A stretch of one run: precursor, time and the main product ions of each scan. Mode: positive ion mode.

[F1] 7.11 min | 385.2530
102.013;47, 118.975;10, 160.995;61, 162.000;7, 162.989;5, 231.102;5, 273.121;100, 274.123;12
275.115;5

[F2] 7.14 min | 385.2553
102.014;21, 118.975;5, 160.996;57, 162.993;4, 273.122;100, 274.122;11, 275.116;7

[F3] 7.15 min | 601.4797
158.961;79, 199.092;94, 202.171;74, 243.170;59, 261.164;85, 290.141;71, 379.256;62, 501.305;53
516.485;100, 557.473;68, 559.364;62, 581.252;74, 598.410;91, 599.395;88

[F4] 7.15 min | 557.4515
271.252;53, 288.223;46, 289.208;100, 302.251;36, 313.186;54, 340.315;61, 373.174;42, 385.251;49
411.895;53, 412.179;32, 457.285;37, 469.441;56, 514.401;39, 535.061;47, 536.492;41, 554.605;54
555.339;36

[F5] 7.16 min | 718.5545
81.075;10, 95.085;9, 107.082;11, 109.104;24, 121.101;10, 148.110;9, 149.136;10, 205.210;7
209.155;6, 221.225;8, 239.238;13, 240.247;11, 247.272;8, 265.264;9, 267.277;8, 271.189;7
273.124;7, 282.277;13, 283.276;9, 297.263;11, 312.961;12, 317.226;7, 339.277;7, 376.431;7
436.255;8, 440.940;8, 449.264;10, 463.215;8, 503.501;6, 575.496;33, 576.504;26, 577.517;100
578.523;37, 579.521;16, 600.464;10, 683.249;7

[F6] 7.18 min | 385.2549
102.014;12, 160.995;62, 162.990;5, 273.122;100, 274.121;13, 275.114;5

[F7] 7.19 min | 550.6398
133.105;20, 200.120;12, 226.950;16, 251.036;21, 261.124;20, 272.956;14, 296.336;14, 298.350;100
299.350;14, 391.205;39, 481.241;14, 488.399;15, 547.355;12, 547.477;12, 548.608;12

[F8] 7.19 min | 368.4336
175.060;9, 255.072;12, 272.145;8, 284.291;14, 313.288;8, 322.208;7, 324.328;8, 366.384;7
368.428;100

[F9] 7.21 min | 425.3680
223.211;8, 256.049;11, 274.178;11, 311.305;13, 343.131;11, 407.282;10, 409.259;10, 423.320;100

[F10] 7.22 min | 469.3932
116.055;14, 138.025;13, 172.113;100, 173.117;18, 208.082;14, 241.037;14, 278.097;13, 286.025;20
289.023;19, 368.383;18, 396.352;13, 428.369;12, 429.306;16, 454.766;16, 465.334;12, 466.455;17
467.303;15

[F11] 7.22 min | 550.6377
219.210;11, 251.116;18, 286.169;20, 296.318;16, 297.244;14, 298.342;100, 299.354;36, 363.181;16
378.264;16, 431.329;14, 443.218;18, 509.310;12, 514.299;15, 536.491;20, 547.581;10, 548.620;12

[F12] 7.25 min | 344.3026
146.062;18, 174.053;18, 202.126;9, 230.149;17, 244.172;16, 298.219;10, 301.243;17, 305.150;15
314.255;14, 315.242;19, 328.261;100, 329.178;17, 329.270;46, 330.266;13, 331.274;20, 341.306;31
342.223;15

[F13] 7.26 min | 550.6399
178.118;27, 214.115;20, 229.154;28, 244.215;20, 263.797;27, 286.214;22, 296.322;27, 298.344;100
314.213;15, 334.239;17, 381.295;23, 390.422;15, 459.495;17, 479.297;25, 483.311;16, 486.230;23
520.345;18, 547.390;15, 548.323;18

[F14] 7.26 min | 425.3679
121.115;5, 157.085;6, 159.113;6, 175.085;6, 322.149;5, 379.206;5, 392.238;7, 393.287;5
407.284;14, 408.298;9, 423.200;7, 423.321;100, 425.364;23

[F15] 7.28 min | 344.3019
159.081;11, 174.100;13, 189.147;12, 202.126;20, 230.152;35, 231.156;15, 240.237;13, 244.113;13
245.175;12, 246.181;12, 259.200;13, 288.236;35, 313.694;10, 314.248;50, 315.186;11, 328.259;100
329.277;34, 330.277;14, 341.221;11, 342.250;10

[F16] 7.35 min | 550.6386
133.076;28, 220.202;35, 257.223;24, 287.195;32, 298.350;100, 299.344;42, 300.193;33, 333.040;28
363.157;30, 497.270;34

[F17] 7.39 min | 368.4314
266.986;52, 284.286;100, 285.297;56, 365.194;46, 366.376;75

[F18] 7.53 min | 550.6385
298.353;70, 331.392;100, 379.171;85

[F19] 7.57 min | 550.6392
81.063;65, 139.136;56, 215.086;65, 281.209;40, 286.180;44, 287.195;38, 298.356;100, 300.359;75
313.181;80, 314.213;38, 369.194;36, 377.211;62, 505.447;38, 509.209;47, 513.576;36, 547.353;36

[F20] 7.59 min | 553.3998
263.197;7, 298.339;13, 299.354;7, 313.181;100, 314.187;11, 315.181;6, 549.890;4, 550.622;34
551.629;37, 553.396;14

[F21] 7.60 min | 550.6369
263.205;7, 296.340;5, 298.338;6, 312.168;6, 313.179;100, 314.179;17

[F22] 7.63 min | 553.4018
263.197;12, 298.352;7, 313.181;100, 314.185;16, 315.177;9, 550.628;65, 551.352;4, 551.634;18

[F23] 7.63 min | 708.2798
176.133;4, 315.061;4, 317.042;4, 381.052;5, 383.086;7, 401.067;4, 415.112;4, 433.122;7
434.130;5, 461.072;4, 589.299;6, 611.179;5, 651.203;12, 667.237;100, 668.237;31, 669.235;30
670.252;6, 686.227;5, 687.242;5, 705.498;4

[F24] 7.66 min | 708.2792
173.126;5, 219.097;4, 225.139;5, 285.168;5, 299.022;11, 305.039;5, 317.045;4, 333.052;7
359.039;4, 369.066;4, 383.084;12, 409.097;6, 415.114;5, 417.115;6, 433.131;12, 434.114;5
435.110;4, 651.203;18, 652.197;7, 653.211;6, 667.240;100, 668.243;27, 669.230;58, 670.235;11
671.196;5, 685.252;6, 705.486;4, 708.270;8

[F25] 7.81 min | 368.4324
72.082;100

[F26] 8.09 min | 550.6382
203.187;65, 207.214;53, 219.210;69, 222.107;61, 287.270;65, 298.349;100, 366.114;53, 509.438;39

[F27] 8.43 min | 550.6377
297.329;68, 298.347;62, 299.350;41, 311.136;57, 490.965;84, 512.422;73, 547.353;95, 547.890;100

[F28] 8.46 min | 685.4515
158.961;46, 251.026;45, 256.315;57, 327.089;45, 328.070;43, 363.061;46, 440.217;63, 495.269;37
496.271;100, 497.280;55, 551.299;37, 552.348;32, 553.337;57, 607.406;75, 607.877;34, 610.379;29
664.485;57, 665.441;43, 677.449;55, 683.418;34

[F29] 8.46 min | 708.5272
327.069;4, 383.144;13, 439.201;60, 440.199;7, 441.208;7, 495.265;90, 496.276;31, 497.267;6
551.331;65, 552.326;27, 553.349;5, 607.393;100, 608.399;21, 609.405;6, 663.453;40, 664.448;21
665.456;5

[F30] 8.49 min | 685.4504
107.968;17, 307.103;14, 310.127;19, 327.262;16, 327.389;19, 328.081;19, 354.309;19, 383.141;14
384.140;34, 440.199;100, 441.200;42, 468.008;16, 495.260;59, 496.265;86, 497.275;58, 498.286;34
515.299;18, 551.319;33, 552.330;84, 553.342;48, 602.609;23, 608.400;39, 609.399;72, 626.723;16
627.505;17, 655.971;23, 664.461;17, 665.461;41, 671.324;15, 673.010;15, 683.415;17

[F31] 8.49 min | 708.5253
363.171;4, 383.144;10, 439.199;39, 440.208;12, 495.266;80, 496.271;31, 497.273;8, 551.329;74
552.328;22, 607.394;100, 608.396;18, 609.391;4, 663.455;23, 664.460;14, 665.449;6

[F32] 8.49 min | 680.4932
327.082;4, 363.172;5, 383.138;17, 384.148;13, 439.203;63, 440.205;13, 441.211;5, 495.265;99
496.270;31, 497.292;5, 551.330;100, 552.328;27, 607.394;95, 608.395;31, 609.390;11, 663.455;27
664.458;14

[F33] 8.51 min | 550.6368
163.151;11, 175.922;8, 298.350;17, 311.306;9, 481.270;8, 505.436;6, 507.386;6, 511.397;8
512.395;6, 548.445;8, 550.632;100

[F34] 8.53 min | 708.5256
185.171;4, 252.047;4, 327.077;7, 363.164;7, 376.321;5, 383.143;13, 384.146;14, 439.203;56
440.205;23, 445.948;4, 491.969;6, 495.263;97, 496.265;16, 504.661;5, 551.328;86, 552.327;26
553.330;10, 554.341;4, 584.208;4, 607.393;100, 608.392;49, 609.380;12, 663.454;33, 664.459;16
665.452;7

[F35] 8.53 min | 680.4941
327.077;17, 363.174;14, 383.138;19, 384.141;11, 439.204;76, 440.205;26, 458.868;5, 495.263;90
496.266;42, 545.254;4, 551.330;98, 552.334;27, 553.326;6, 607.392;100, 608.395;34, 609.412;5
615.017;5, 663.453;23, 664.452;14, 665.458;6

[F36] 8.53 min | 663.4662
147.120;4, 180.080;6, 251.046;5, 322.208;5, 327.090;11, 363.173;5, 383.145;34, 384.148;21
439.203;47, 440.195;14, 495.263;100, 496.271;48, 551.327;63, 552.323;36, 553.341;7, 607.390;31
608.397;8, 661.483;7

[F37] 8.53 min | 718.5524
71.052;8, 81.063;6, 109.097;7, 111.117;5, 113.094;5, 155.151;6, 167.140;7, 201.140;8
211.197;5, 223.202;6, 237.224;6, 238.220;8, 239.235;6, 265.256;14, 266.259;15, 268.258;7
282.280;5, 297.308;4, 308.296;11, 313.269;8, 314.293;5, 339.298;7, 385.314;7, 454.265;5
480.318;5, 575.504;40, 576.500;20, 577.518;100, 578.515;38, 581.961;4, 591.611;5, 630.574;9

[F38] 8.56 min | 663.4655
95.085;6, 251.046;5, 327.073;11, 363.163;9, 364.167;4, 383.140;34, 384.143;12, 385.151;7
439.199;44, 440.199;18, 441.231;6, 495.265;100, 496.268;26, 497.263;6, 551.328;57, 552.327;14
553.339;8, 607.386;25, 608.379;9

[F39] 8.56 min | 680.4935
307.114;5, 327.077;11, 351.291;5, 363.176;9, 383.144;29, 384.160;5, 439.199;93, 440.205;19
441.209;5, 443.971;5, 485.374;7, 495.264;100, 496.262;26, 497.270;9, 551.328;91, 552.336;18
607.388;82, 607.688;4, 608.391;26, 663.451;54, 664.460;25, 678.676;11

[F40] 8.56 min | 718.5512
83.096;5, 95.088;10, 97.097;8, 135.121;7, 142.031;5, 149.129;4, 151.151;5, 155.016;6
171.194;6, 181.159;5, 237.229;10, 238.223;4, 239.236;8, 247.235;9, 265.255;6, 278.076;4
280.268;5, 281.274;5, 282.276;6, 308.293;10, 313.271;14, 339.287;18, 340.268;5, 383.140;4
575.502;35, 576.507;11, 577.515;100, 578.518;54, 579.513;7

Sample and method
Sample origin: Pseudomonas aeruginosa
Instrument: microTOF LC
Study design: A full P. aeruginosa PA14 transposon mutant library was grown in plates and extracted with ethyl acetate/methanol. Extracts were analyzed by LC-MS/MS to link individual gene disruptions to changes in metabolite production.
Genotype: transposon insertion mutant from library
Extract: ethyl acetate/methanol
Strain: PA14
Title: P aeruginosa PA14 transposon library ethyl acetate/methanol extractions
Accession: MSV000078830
